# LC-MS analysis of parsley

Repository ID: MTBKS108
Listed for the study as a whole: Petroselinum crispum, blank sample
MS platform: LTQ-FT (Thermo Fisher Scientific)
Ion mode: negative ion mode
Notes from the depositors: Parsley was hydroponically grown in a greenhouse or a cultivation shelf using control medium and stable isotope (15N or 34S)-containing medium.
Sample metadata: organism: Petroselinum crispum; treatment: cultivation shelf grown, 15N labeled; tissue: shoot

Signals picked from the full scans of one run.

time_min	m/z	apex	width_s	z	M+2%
11.13	927.591	2.9e4	8	-	-
11.13	1206.482	2.8e4	10	-	-
11.13	758.670	2.7e4	12	-	-
11.13	1220.456	2.4e4	12	-	-
11.13	1204.482	2.1e4	8	-	-
11.13	325.152	2.1e4	16	-	-
11.13	868.734	2.0e4	8	-	-
11.17	784.676	9.5e4	14	-	-
11.17	1052.536	8.4e4	14	1	107
11.17	466.803	7.6e4	18	-	-
11.17	684.740	6.1e4	14	-	-
11.17	800.746	5.4e4	10	-	-
11.17	854.662	4.4e4	10	-	-
11.17	968.669	4.4e4	10	-	-
11.17	636.724	3.8e4	14	-	-
11.17	1222.456	3.4e4	10	-	-
11.17	678.828	3.4e4	8	-	-
11.17	938.623	3.1e4	12	-	-
11.17	674.708	2.9e4	12	-	-
11.17	1056.532	2.9e4	14	-	-
11.17	1054.628	2.8e4	12	-	-
11.17	1381.836	2.8e4	16	-	-
11.17	596.866	2.7e4	9	-	-
11.17	602.778	2.6e4	12	-	-
11.17	760.667	2.5e4	10	-	-
11.17	342.983	2.4e4	15	-	-
11.17	259.022	2.3e4	13	-	-
11.17	1120.521	2.0e4	14	-	-
11.21	675.707	3.2e4	14	1	-
11.24	614.162	4.6e4	28	-	-
11.24	552.750	3.8e4	28	-	-
11.24	774.669	2.8e4	15	-	-
11.24	652.750	2.2e4	15	-	-
11.28	860.585	7.0e4	13	-	-
11.28	944.546	6.4e4	13	-	-
11.28	264.892	5.0e4	11	-	-
11.28	912.556	4.0e4	11	-	-
11.28	1354.019	3.5e4	48	-	-
11.28	966.132	3.3e4	50	-	-
11.28	502.500	2.7e4	18	-	-
11.28	822.630	2.4e4	9	-	-
11.28	482.427	2.4e4	11	-	-
11.28	723.653	2.2e4	9	-	-
11.28	613.696	2.1e4	58	-	-
11.32	858.588	1.0e5	13	-	-
11.32	704.679	1.0e5	9	-	-
11.32	736.669	9.5e4	11	-	-
11.32	484.786	9.2e4	11	-	-
11.32	400.825	8.2e4	9	-	-
11.32	536.757	7.3e4	9	-	-
11.32	774.625	7.0e4	13	-	-
11.32	788.641	6.8e4	9	-	-
11.32	942.549	6.5e4	11	-	-
11.32	1124.128	6.3e4	50	-	-
11.32	1122.375	5.8e4	48	-	-
11.32	654.706	5.7e4	11	-	-
11.32	790.639	5.3e4	13	-	-
11.32	1125.888	5.2e4	42	-	-
11.32	910.558	5.0e4	9	-	-
11.32	820.631	4.9e4	11	-	-
11.32	994.520	4.7e4	9	-	-
11.32	570.746	4.7e4	13	-	-
11.32	706.679	4.7e4	13	-	-
11.32	690.664	4.7e4	9	-	-
11.32	872.603	4.6e4	9	-	-
11.32	738.666	4.6e4	11	-	-
11.32	828.594	4.3e4	9	-	-
11.32	615.797	4.2e4	48	-	-
11.32	776.623	4.2e4	11	-	-
11.32	758.651	4.1e4	9	-	-
11.32	842.612	4.0e4	9	-	-
11.32	622.717	3.7e4	11	-	-
11.32	316.863	3.7e4	9	-	-
11.32	1010.535	3.7e4	9	-	-
11.32	517.969	3.6e4	52	-	-
11.32	996.519	3.6e4	11	-	-
11.32	751.779	3.3e4	44	-	-
11.32	1110.470	3.3e4	9	-	-
11.32	552.777	2.9e4	9	-	-
11.32	518.591	2.8e4	40	-	-
11.32	640.692	2.8e4	15	-	-
11.32	562.516	2.5e4	41	-	-
11.32	470.770	2.4e4	13	-	-
11.32	310.898	2.3e4	13	-	-
11.35	348.854	9.5e4	15	-	-
11.35	518.774	6.6e4	15	-	-
11.35	1026.510	5.6e4	11	-	-
11.35	638.693	4.5e4	16	-	-
11.35	1028.509	4.0e4	11	-	-
11.35	1343.902	3.8e4	39	-	-
11.35	519.715	3.3e4	46	-	-
11.35	606.703	3.3e4	9	-	-
11.35	434.813	3.2e4	15	-	-
11.35	876.601	3.0e4	11	-	-
11.35	1129.423	2.8e4	41	-	-
11.35	554.732	2.5e4	15	-	-
11.35	668.726	2.4e4	11	-	-
11.35	692.661	2.3e4	9	-	-
11.35	611.956	2.1e4	46	-	-
11.39	806.616	1.1e5	16	-	-
